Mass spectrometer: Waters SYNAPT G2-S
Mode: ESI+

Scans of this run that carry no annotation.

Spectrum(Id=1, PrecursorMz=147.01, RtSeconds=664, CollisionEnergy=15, ms2={144.10: 32, 134.31: 61, 130.93: 52, 126.66: 24, 111.19: 76, 99.46: 49, 99.00: 44, 98.10: 46, 97.08: 27, 95.01: 73, 94.08: 76, 92.65: 39, 86.34: 36, 85.69: 53, 75.77: 27, 74.75: 27, 73.74: 46, 67.96: 41, 64.84: 42, 57.06: 47, 54.43: 29, 54.20: 36, 51.43: 100, 50.54: 52})

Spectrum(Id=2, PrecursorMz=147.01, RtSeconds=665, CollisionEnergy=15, ms2={116.06: 90, 101.71: 100})

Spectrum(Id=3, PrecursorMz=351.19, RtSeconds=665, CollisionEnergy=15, ms2={351.41: 11, 351.20: 28, 328.76: 6, 313.12: 7, 308.13: 8, 306.80: 8, 306.71: 7, 306.14: 100, 288.27: 7, 258.90: 6, 256.01: 7, 244.00: 6, 240.77: 14, 237.24: 11, 189.10: 7, 188.56: 12, 186.60: 6, 178.11: 7, 170.91: 10, 170.77: 7, 169.11: 9, 168.86: 9, 168.10: 7, 166.90: 8, 159.90: 8, 140.07: 11, 121.33: 10, 115.11: 7, 112.08: 13, 107.34: 7, 90.47: 7, 86.10: 7, 79.70: 10, 74.14: 8, 51.77: 7, 51.53: 6})

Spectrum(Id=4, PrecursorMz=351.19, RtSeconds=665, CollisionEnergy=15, ms2={351.24: 9, 351.20: 57, 331.48: 6, 325.85: 4, 313.12: 4, 308.15: 4, 308.13: 12, 307.14: 42, 306.95: 5, 306.14: 100, 300.65: 5, 268.98: 9, 263.65: 7, 251.14: 7, 245.74: 6, 235.60: 7, 213.16: 7, 186.11: 15, 180.04: 5, 179.04: 9, 168.10: 47, 151.12: 6, 140.07: 16, 138.03: 9, 129.70: 8, 127.02: 7, 123.08: 8, 112.60: 7, 112.08: 5, 111.06: 5, 109.06: 4, 99.03: 4, 86.10: 10, 72.66: 4, 69.07: 4, 66.04: 5})

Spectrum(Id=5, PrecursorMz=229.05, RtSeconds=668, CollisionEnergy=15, ms2={225.74: 31, 221.30: 23, 217.01: 39, 210.72: 25, 209.01: 28, 201.05: 29, 200.25: 31, 194.08: 31, 193.04: 42, 189.16: 37, 158.97: 49, 156.86: 58, 154.82: 18, 143.73: 44, 139.59: 49, 137.71: 28, 137.01: 100, 132.97: 20, 132.58: 35, 131.54: 23, 112.16: 25, 112.07: 19, 109.13: 71, 99.28: 22, 96.43: 25, 95.46: 23, 94.46: 31, 91.12: 20, 91.08: 25, 90.98: 23, 86.29: 21, 83.03: 32, 77.78: 52, 66.09: 25, 62.79: 44, 54.12: 27})

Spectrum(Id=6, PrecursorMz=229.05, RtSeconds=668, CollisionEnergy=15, ms2={225.63: 33, 224.56: 48, 222.11: 50, 210.47: 33, 206.34: 29, 194.98: 33, 193.77: 33, 189.92: 42, 188.08: 58, 180.95: 42, 175.29: 39, 174.97: 100, 174.72: 42, 169.19: 42, 121.37: 34, 79.48: 54, 55.57: 33})

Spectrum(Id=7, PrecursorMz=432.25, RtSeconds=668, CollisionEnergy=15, ms2={432.25: 100, 389.33: 10, 389.19: 12, 389.17: 16, 388.18: 22, 388.17: 9, 387.20: 85, 361.23: 8, 355.20: 7, 331.68: 9, 297.84: 8, 269.15: 7, 268.16: 10, 267.17: 25, 250.15: 7, 249.16: 16, 242.08: 7, 223.15: 7, 222.15: 15, 222.15: 14, 221.17: 10, 166.09: 11, 165.11: 23, 165.09: 16, 164.11: 22, 153.11: 7, 137.07: 7, 136.12: 13, 117.01: 9, 109.10: 7, 103.13: 15, 103.12: 7, 93.08: 10, 75.51: 14, 58.45: 8, 53.51: 10})

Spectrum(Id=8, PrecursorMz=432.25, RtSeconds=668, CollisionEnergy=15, ms2={432.25: 100, 432.20: 4, 394.13: 5, 390.18: 4, 389.21: 5, 389.18: 11, 388.20: 13, 388.18: 65, 387.20: 46, 366.58: 5, 313.42: 11, 312.13: 4, 310.99: 5, 255.47: 4, 249.16: 4, 243.09: 7, 242.08: 6, 222.16: 29, 222.15: 22, 193.14: 7, 180.85: 7, 165.09: 15, 164.11: 22, 153.70: 5, 149.11: 7, 148.11: 4, 138.09: 4, 137.33: 5, 137.09: 11, 125.07: 6, 112.08: 7, 110.10: 4, 105.07: 6, 103.12: 6, 96.09: 4, 78.98: 4})

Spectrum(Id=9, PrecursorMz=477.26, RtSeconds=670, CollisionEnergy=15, ms2={477.26: 100, 434.22: 5, 433.22: 11, 433.21: 34, 432.20: 71, 425.06: 5, 423.54: 6, 415.54: 6, 414.19: 15, 386.84: 6, 373.36: 6, 344.72: 6, 336.59: 8, 314.62: 6, 303.35: 6, 294.17: 37, 276.16: 5, 266.17: 5, 247.79: 5, 247.46: 8, 222.43: 5, 191.52: 5, 191.11: 7, 170.78: 6, 169.84: 8, 168.90: 7, 163.20: 5, 140.04: 6, 127.27: 6, 127.01: 8, 112.08: 8, 103.12: 5, 99.12: 6, 91.05: 12, 79.50: 7, 51.35: 5})

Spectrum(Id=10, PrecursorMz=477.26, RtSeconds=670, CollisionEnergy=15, ms2={477.26: 100, 462.96: 7, 461.21: 3, 459.25: 3, 441.99: 3, 434.21: 3, 433.21: 14, 432.20: 23, 427.89: 2, 426.29: 2, 418.46: 6, 418.19: 5, 414.20: 9, 391.49: 3, 386.20: 7, 332.56: 3, 309.31: 3, 302.21: 2, 294.17: 10, 294.16: 3, 280.15: 4, 266.18: 12, 264.63: 2, 239.42: 4, 239.13: 3, 211.85: 3, 201.70: 2, 191.11: 7, 190.13: 5, 173.10: 3, 163.12: 3, 152.92: 2, 150.10: 3, 135.12: 3, 123.12: 2, 109.06: 3})

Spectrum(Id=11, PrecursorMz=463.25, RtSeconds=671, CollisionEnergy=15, ms2={463.25: 41, 463.24: 100, 419.20: 16, 418.19: 59, 409.76: 12, 401.18: 14, 400.18: 13, 382.46: 11, 381.94: 21, 362.79: 12, 347.59: 12, 290.18: 15, 280.15: 39, 252.16: 12, 251.88: 11, 247.08: 12, 241.16: 18, 226.93: 12, 196.64: 21, 176.34: 12, 168.74: 13, 160.98: 12, 160.78: 15, 156.66: 12, 139.10: 11, 131.09: 14, 130.02: 17, 107.09: 14, 105.21: 11, 101.01: 12, 86.99: 12, 62.97: 14, 60.52: 11, 55.48: 12, 51.70: 14, 50.76: 16})

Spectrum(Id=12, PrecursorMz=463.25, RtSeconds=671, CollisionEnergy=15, ms2={463.25: 100, 446.29: 4, 440.65: 5, 434.32: 8, 420.13: 5, 419.19: 7, 418.79: 5, 418.19: 45, 418.18: 7, 409.44: 4, 400.18: 8, 395.29: 3, 393.54: 5, 373.56: 6, 368.46: 4, 362.58: 8, 358.16: 4, 350.51: 4, 320.81: 9, 290.12: 4, 281.14: 6, 280.16: 7, 252.16: 7, 235.15: 4, 227.20: 5, 224.13: 12, 219.13: 8, 206.13: 7, 206.12: 5, 181.09: 3, 178.12: 11, 154.12: 7, 136.08: 6, 114.09: 12, 84.04: 3, 72.95: 9})

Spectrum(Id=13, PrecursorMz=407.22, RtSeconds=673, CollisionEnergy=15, ms2={407.22: 100, 382.01: 18, 363.17: 18, 363.07: 13, 362.17: 13, 362.16: 33, 346.17: 13, 334.73: 14, 317.85: 22, 312.71: 18, 288.99: 21, 267.00: 17, 255.98: 16, 231.79: 17, 225.13: 21, 224.13: 67, 198.18: 20, 196.13: 34, 196.10: 12, 171.03: 14, 167.49: 12, 167.07: 24, 161.09: 18, 160.33: 13, 145.40: 20, 144.74: 14, 124.11: 14, 123.17: 12, 114.84: 14, 114.31: 19, 97.07: 15, 96.63: 22, 69.57: 12, 62.79: 25, 61.09: 21, 52.05: 14})

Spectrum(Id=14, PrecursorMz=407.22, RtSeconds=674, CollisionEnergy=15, ms2={407.22: 100, 407.16: 5, 390.21: 6, 389.21: 14, 375.78: 8, 362.16: 41, 348.19: 9, 347.09: 5, 345.18: 7, 345.14: 6, 344.15: 10, 342.59: 11, 291.92: 15, 287.37: 5, 266.29: 6, 248.10: 5, 242.14: 5, 241.04: 8, 226.05: 5, 224.13: 43, 203.22: 6, 197.14: 5, 196.13: 27, 178.12: 6, 167.07: 20, 163.02: 7, 161.30: 12, 154.12: 5, 146.52: 5, 130.34: 5, 121.07: 8, 112.08: 16, 98.07: 14, 93.07: 12, 91.05: 5, 78.98: 10})

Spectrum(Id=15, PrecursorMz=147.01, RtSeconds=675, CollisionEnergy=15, ms2={142.74: 72, 137.41: 21, 134.46: 26, 131.53: 26, 128.13: 20, 125.71: 23, 115.83: 28, 113.95: 33, 111.86: 100, 111.35: 43, 104.37: 23, 95.01: 36, 85.41: 41, 84.89: 27, 82.93: 29, 79.05: 36, 77.41: 78, 72.84: 42, 64.18: 23, 60.36: 22, 56.89: 20, 55.71: 30, 55.69: 52, 53.71: 22})

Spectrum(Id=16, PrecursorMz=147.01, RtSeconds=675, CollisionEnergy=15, ms2={144.85: 100, 129.67: 53, 115.53: 53, 104.11: 47, 98.72: 44, 96.08: 97, 93.06: 52, 58.68: 44, 56.20: 62, 50.80: 47})

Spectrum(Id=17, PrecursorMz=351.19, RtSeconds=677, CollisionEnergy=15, ms2={351.20: 100, 319.29: 21, 314.04: 26, 306.14: 71, 306.14: 25, 299.15: 20, 290.71: 22, 285.60: 26, 264.17: 23, 261.00: 43, 257.96: 22, 257.22: 41, 243.57: 22, 216.60: 28, 207.93: 19, 202.96: 21, 191.11: 22, 168.10: 92, 156.08: 19, 153.13: 32, 152.11: 29, 140.07: 58, 123.08: 21, 113.56: 31, 112.08: 31, 105.45: 21, 96.64: 20, 95.68: 19, 95.13: 44, 95.09: 17, 93.28: 30, 82.82: 23, 81.41: 21, 68.59: 36, 63.88: 20, 59.07: 17})

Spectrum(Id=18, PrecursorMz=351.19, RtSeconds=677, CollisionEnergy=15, ms2={351.19: 20, 308.14: 26, 307.14: 20, 307.13: 7, 306.88: 9, 306.14: 26, 306.13: 100, 292.33: 7, 287.42: 14, 277.26: 15, 271.58: 7, 264.79: 13, 260.13: 17, 234.12: 9, 206.69: 19, 198.13: 7, 195.15: 9, 192.50: 9, 192.11: 8, 186.11: 12, 168.10: 75, 141.09: 7, 140.11: 7, 140.09: 7, 137.03: 12, 131.04: 8, 131.01: 12, 126.10: 9, 118.70: 16, 112.15: 9, 112.08: 24, 86.10: 13, 78.27: 9, 70.07: 8, 63.18: 14, 59.07: 8})

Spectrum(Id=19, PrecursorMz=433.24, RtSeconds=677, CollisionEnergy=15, ms2={433.25: 45, 433.24: 100, 416.59: 8, 389.17: 16, 388.19: 36, 388.18: 51, 388.17: 25, 387.20: 33, 381.84: 8, 378.86: 12, 315.09: 10, 311.08: 10, 288.38: 7, 270.13: 10, 268.16: 14, 266.29: 15, 255.10: 8, 249.16: 11, 222.17: 8, 222.15: 46, 221.16: 8, 194.12: 9, 176.11: 8, 165.09: 26, 164.95: 8, 154.13: 9, 136.11: 12, 119.09: 19, 105.18: 7, 104.13: 8, 103.13: 16, 86.10: 11, 80.32: 8, 74.66: 11, 65.67: 9, 53.60: 8})

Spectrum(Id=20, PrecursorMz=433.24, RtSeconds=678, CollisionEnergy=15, ms2={433.26: 9, 433.24: 100, 433.23: 75, 433.20: 9, 419.04: 8, 389.20: 10, 388.20: 28, 388.18: 45, 387.20: 62, 374.16: 10, 307.38: 7, 270.08: 8, 269.15: 11, 256.09: 6, 250.31: 7, 250.14: 6, 249.16: 8, 241.35: 6, 222.15: 53, 194.12: 10, 188.22: 8, 188.03: 6, 173.03: 7, 165.10: 13, 165.09: 12, 147.08: 7, 139.08: 24, 137.10: 12, 137.07: 7, 136.11: 13, 122.10: 12, 121.10: 8, 105.07: 10, 97.10: 6, 78.99: 11, 62.10: 9})

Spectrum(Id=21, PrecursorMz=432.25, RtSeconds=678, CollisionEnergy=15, ms2={432.26: 20, 432.25: 74, 389.20: 7, 389.18: 21, 388.19: 10, 388.18: 30, 387.19: 100, 288.90: 7, 279.67: 7, 272.72: 5, 268.15: 8, 250.14: 5, 249.16: 6, 242.08: 6, 233.57: 5, 230.21: 8, 222.15: 35, 221.17: 10, 194.15: 6, 191.30: 6, 186.90: 7, 165.09: 15, 164.11: 9, 137.10: 7, 137.07: 6, 136.12: 11, 123.90: 6, 119.09: 8, 103.12: 10, 97.06: 5, 92.26: 10, 86.10: 13, 84.04: 5, 63.03: 5, 57.70: 5, 51.84: 7})

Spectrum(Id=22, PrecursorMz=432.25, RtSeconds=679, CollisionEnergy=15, ms2={432.25: 100, 432.21: 13, 432.20: 8, 414.12: 10, 390.18: 7, 389.18: 14, 388.20: 23, 388.19: 12, 388.18: 19, 387.19: 92, 362.02: 12, 293.38: 7, 269.15: 11, 267.17: 13, 249.16: 21, 225.17: 8, 224.16: 10, 223.05: 7, 222.15: 69, 216.93: 9, 215.07: 8, 201.46: 8, 182.13: 16, 176.04: 13, 164.11: 18, 159.12: 8, 153.36: 7, 153.11: 8, 138.09: 11, 137.10: 10, 137.07: 17, 136.11: 8, 132.01: 8, 109.10: 14, 103.12: 19, 86.10: 43})

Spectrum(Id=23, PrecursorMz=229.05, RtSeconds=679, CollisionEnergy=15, ms2={229.03: 70, 224.15: 29, 218.23: 61, 217.40: 36, 212.97: 25, 198.53: 41, 193.98: 23, 192.98: 41, 189.54: 55, 155.84: 51, 150.74: 100, 150.70: 48, 138.95: 39, 136.45: 62, 129.66: 51, 128.83: 58, 117.13: 20, 114.08: 25, 109.90: 26, 109.77: 61, 80.95: 58, 77.38: 36, 73.51: 90, 70.08: 55, 60.91: 28, 58.82: 73, 58.56: 48, 56.90: 49, 54.71: 58, 53.14: 46, 52.23: 58})

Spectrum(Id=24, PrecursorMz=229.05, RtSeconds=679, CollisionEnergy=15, ms2={228.88: 54, 227.24: 89, 208.73: 46, 161.44: 74, 143.08: 43, 142.17: 100, 121.02: 43, 79.25: 83})

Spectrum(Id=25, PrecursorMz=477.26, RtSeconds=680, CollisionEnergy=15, ms2={477.26: 100, 457.69: 4, 451.66: 4, 434.21: 3, 433.21: 13, 432.20: 46, 424.25: 4, 418.19: 3, 415.20: 4, 414.20: 5, 406.58: 6, 398.29: 5, 390.86: 8, 386.20: 5, 370.30: 3, 308.72: 3, 294.17: 8, 293.18: 5, 290.63: 3, 274.37: 4, 266.17: 5, 248.16: 6, 224.47: 5, 223.30: 5, 222.13: 3, 219.10: 8, 201.32: 3, 168.72: 4, 166.59: 3, 165.94: 4, 163.11: 5, 153.12: 3, 145.10: 4, 138.09: 11, 131.09: 3, 112.66: 3})

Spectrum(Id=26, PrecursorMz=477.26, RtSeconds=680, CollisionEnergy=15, ms2={477.26: 100, 460.25: 5, 433.21: 27, 433.20: 6, 432.20: 68, 419.46: 10, 418.19: 23, 414.19: 13, 386.20: 10, 383.98: 9, 363.62: 7, 349.03: 4, 339.77: 10, 337.15: 4, 304.64: 5, 295.17: 12, 295.16: 4, 294.17: 48, 279.17: 5, 276.16: 11, 266.18: 7, 266.17: 5, 249.07: 5, 249.04: 4, 223.10: 7, 210.83: 4, 191.10: 7, 182.15: 4, 163.11: 5, 153.11: 8, 149.10: 5, 148.11: 4, 145.10: 9, 140.51: 4, 134.10: 7, 83.68: 5})

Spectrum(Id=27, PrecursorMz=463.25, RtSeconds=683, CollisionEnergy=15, ms2={463.25: 100, 445.24: 9, 434.67: 6, 427.00: 16, 420.18: 6, 419.20: 7, 419.19: 11, 418.19: 47, 411.01: 5, 408.16: 7, 402.16: 6, 395.41: 7, 348.15: 7, 342.00: 6, 339.72: 8, 335.03: 6, 317.66: 15, 281.16: 6, 280.16: 25, 258.53: 5, 218.60: 7, 216.14: 8, 203.43: 6, 189.64: 6, 178.12: 7, 166.17: 9, 163.94: 5, 161.06: 9, 140.60: 9, 109.33: 7, 95.90: 6, 93.68: 8, 91.51: 9, 91.46: 5, 76.15: 7, 63.25: 7})

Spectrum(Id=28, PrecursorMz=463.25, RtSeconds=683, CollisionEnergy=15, ms2={463.25: 77, 448.28: 5, 419.19: 11, 418.19: 100, 406.91: 6, 400.19: 13, 400.17: 9, 396.75: 7, 390.15: 6, 370.06: 6, 368.92: 10, 359.20: 6, 357.52: 18, 339.24: 9, 335.49: 6, 325.21: 7, 299.17: 6, 298.16: 10, 297.22: 8, 284.18: 5, 281.16: 6, 280.16: 28, 269.16: 5, 252.16: 16, 247.15: 5, 241.06: 5, 224.13: 5, 192.90: 5, 170.86: 7, 151.11: 5, 149.10: 8, 148.11: 7, 136.05: 9, 135.05: 5, 129.95: 5, 69.58: 5})

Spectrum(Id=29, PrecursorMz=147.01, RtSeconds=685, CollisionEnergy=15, ms2={141.87: 37, 134.19: 75, 134.01: 44, 130.46: 44, 125.40: 85, 117.85: 31, 109.57: 100, 108.35: 38, 108.04: 33, 101.41: 44, 100.93: 31, 94.97: 40, 93.82: 42, 91.97: 65, 78.93: 75, 77.11: 35, 75.38: 85, 73.59: 69, 73.32: 40, 66.92: 44, 65.15: 42, 61.58: 68, 58.69: 71, 56.57: 40, 52.70: 44, 51.68: 41})

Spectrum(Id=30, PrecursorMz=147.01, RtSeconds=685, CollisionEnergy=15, ms2={142.75: 56, 107.52: 100})

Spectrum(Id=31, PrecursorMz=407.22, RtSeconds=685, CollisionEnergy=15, ms2={407.36: 17, 407.22: 78, 394.03: 19, 391.64: 13, 389.21: 12, 380.34: 14, 364.17: 13, 363.17: 17, 362.17: 100, 362.16: 19, 361.25: 12, 337.45: 15, 319.69: 12, 281.62: 17, 261.53: 21, 246.76: 15, 237.59: 20, 225.72: 23, 224.13: 99, 216.38: 22, 207.12: 21, 196.13: 12, 196.10: 14, 178.09: 14, 152.27: 33, 149.05: 14, 139.07: 24, 126.72: 41, 121.92: 14, 112.89: 15, 112.08: 15, 86.56: 14, 69.50: 12, 67.67: 11, 62.07: 15, 61.29: 21})

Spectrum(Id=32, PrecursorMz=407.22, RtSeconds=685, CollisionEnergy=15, ms2={407.22: 100, 389.21: 8, 384.44: 14, 374.53: 6, 373.68: 12, 371.60: 9, 369.18: 8, 364.00: 12, 363.17: 7, 362.17: 42, 346.17: 8, 340.05: 9, 332.30: 6, 326.94: 7, 300.50: 6, 282.38: 8, 275.58: 9, 262.96: 6, 231.36: 10, 226.94: 16, 226.14: 8, 224.13: 38, 206.12: 8, 178.12: 22, 168.10: 10, 163.60: 14, 154.12: 6, 150.06: 8, 139.08: 7, 136.11: 6, 124.90: 14, 112.08: 8, 97.18: 11, 97.06: 7, 86.10: 28, 60.28: 16})

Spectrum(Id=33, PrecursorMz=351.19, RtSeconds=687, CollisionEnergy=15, ms2={330.47: 16, 318.78: 15, 313.12: 20, 309.36: 18, 308.14: 27, 306.14: 60, 306.07: 19, 288.08: 18, 279.05: 18, 271.43: 32, 254.09: 17, 245.80: 16, 236.50: 19, 230.32: 18, 228.47: 22, 227.96: 16, 225.15: 16, 219.03: 18, 217.12: 30, 195.07: 20, 186.11: 16, 179.04: 19, 168.10: 100, 162.03: 17, 127.08: 17, 123.44: 25, 118.25: 20, 117.04: 22, 114.20: 19, 112.08: 24, 107.75: 25, 94.38: 15, 86.10: 17, 79.06: 43, 57.57: 18, 55.56: 43})

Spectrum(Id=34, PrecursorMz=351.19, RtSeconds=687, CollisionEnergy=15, ms2={351.25: 9, 351.19: 34, 323.20: 15, 308.15: 17, 308.14: 40, 307.36: 11, 307.15: 39, 307.14: 23, 306.15: 27, 306.13: 100, 290.19: 18, 285.49: 11, 268.13: 12, 267.40: 17, 256.22: 9, 245.24: 12, 238.15: 25, 225.78: 27, 224.51: 12, 210.19: 19, 197.08: 18, 188.08: 25, 188.04: 26, 178.12: 9, 171.12: 18, 168.10: 73, 168.10: 83, 140.07: 14, 137.63: 10, 117.33: 10, 112.51: 50, 112.08: 64, 95.08: 15, 79.98: 14, 59.07: 12, 55.02: 18})

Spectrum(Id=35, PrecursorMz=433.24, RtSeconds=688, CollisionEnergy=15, ms2={433.26: 18, 433.24: 100, 414.21: 6, 391.20: 6, 389.20: 9, 389.19: 9, 389.18: 19, 389.17: 14, 388.20: 8, 388.18: 39, 387.20: 56, 383.19: 8, 339.09: 6, 329.26: 6, 268.16: 7, 267.17: 7, 235.09: 8, 223.62: 7, 223.15: 9, 222.15: 11, 222.15: 9, 215.08: 7, 214.34: 8, 204.04: 7, 194.15: 5, 191.71: 7, 165.09: 28, 136.11: 9, 112.08: 10, 103.13: 14, 103.12: 10, 91.05: 5, 89.97: 9, 89.51: 6, 85.53: 5, 51.38: 8})

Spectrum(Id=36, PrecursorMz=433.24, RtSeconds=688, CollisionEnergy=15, ms2={433.26: 35, 433.24: 100, 419.58: 6, 390.18: 5, 389.20: 5, 389.19: 6, 389.17: 11, 389.17: 5, 388.20: 17, 388.20: 10, 388.18: 29, 387.20: 7, 387.19: 9, 323.53: 4, 314.36: 4, 313.11: 11, 267.17: 6, 259.78: 6, 252.16: 8, 239.14: 4, 223.15: 5, 222.15: 23, 213.07: 4, 207.70: 4, 179.33: 5, 164.11: 4, 150.06: 4, 136.11: 4, 122.06: 4, 119.09: 5, 116.98: 5, 112.08: 4, 103.13: 7, 103.12: 11, 86.10: 7, 58.07: 5})

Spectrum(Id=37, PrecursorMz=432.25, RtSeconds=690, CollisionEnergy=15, ms2={432.25: 100, 390.54: 8, 390.20: 9, 390.18: 15, 389.20: 10, 389.18: 19, 389.17: 18, 388.20: 27, 388.18: 50, 387.20: 83, 294.17: 11, 268.16: 15, 249.16: 48, 223.15: 9, 222.16: 9, 222.15: 48, 221.16: 15, 194.11: 9, 193.14: 10, 193.13: 10, 183.10: 6, 178.12: 8, 166.09: 11, 165.09: 25, 164.11: 11, 148.01: 6, 139.10: 6, 137.10: 7, 137.07: 21, 136.11: 28, 108.01: 6, 105.07: 6, 103.13: 6, 103.12: 10, 86.10: 13, 79.05: 6})

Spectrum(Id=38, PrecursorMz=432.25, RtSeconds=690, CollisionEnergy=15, ms2={432.25: 100, 429.15: 6, 390.17: 6, 389.18: 22, 388.20: 14, 388.19: 16, 388.17: 13, 387.81: 5, 387.20: 16, 387.19: 54, 386.16: 5, 268.16: 5, 262.08: 5, 249.16: 6, 223.15: 5, 222.15: 54, 194.12: 11, 193.14: 7, 167.38: 5, 165.11: 8, 165.09: 4, 165.09: 5, 164.11: 10, 138.10: 7, 137.10: 9, 137.07: 6, 136.11: 19, 126.07: 5, 121.06: 5, 107.09: 7, 103.13: 7, 97.07: 5, 95.05: 5, 93.07: 6, 91.06: 6, 86.10: 10})

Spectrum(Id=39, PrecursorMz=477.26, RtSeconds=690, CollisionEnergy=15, ms2={477.26: 100, 477.24: 3, 451.12: 8, 433.21: 7, 432.21: 67, 431.76: 6, 431.26: 4, 419.33: 7, 418.19: 6, 417.70: 5, 416.19: 4, 414.19: 12, 386.21: 6, 383.87: 6, 338.43: 6, 294.17: 23, 273.38: 6, 269.30: 4, 266.17: 16, 265.19: 4, 249.17: 5, 248.16: 4, 218.56: 4, 207.13: 4, 185.10: 4, 181.02: 7, 162.74: 4, 126.06: 5, 121.10: 5, 116.88: 4, 112.08: 8, 110.82: 8, 106.85: 4, 85.37: 3, 51.31: 4, 50.63: 5})

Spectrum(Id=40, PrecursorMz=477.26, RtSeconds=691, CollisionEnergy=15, ms2={477.26: 100, 433.21: 8, 432.21: 9, 432.20: 19, 418.20: 3, 418.19: 13, 415.20: 2, 414.19: 6, 386.20: 3, 386.16: 2, 339.23: 4, 333.36: 2, 328.18: 3, 322.58: 3, 312.44: 2, 300.09: 3, 295.18: 3, 294.17: 15, 280.15: 3, 276.16: 5, 276.14: 2, 274.96: 2, 266.18: 3, 248.17: 3, 230.05: 3, 224.13: 4, 221.14: 4, 194.12: 4, 191.11: 7, 190.12: 3, 178.12: 3, 163.11: 5, 147.22: 3, 117.07: 2, 112.08: 4, 110.06: 3})
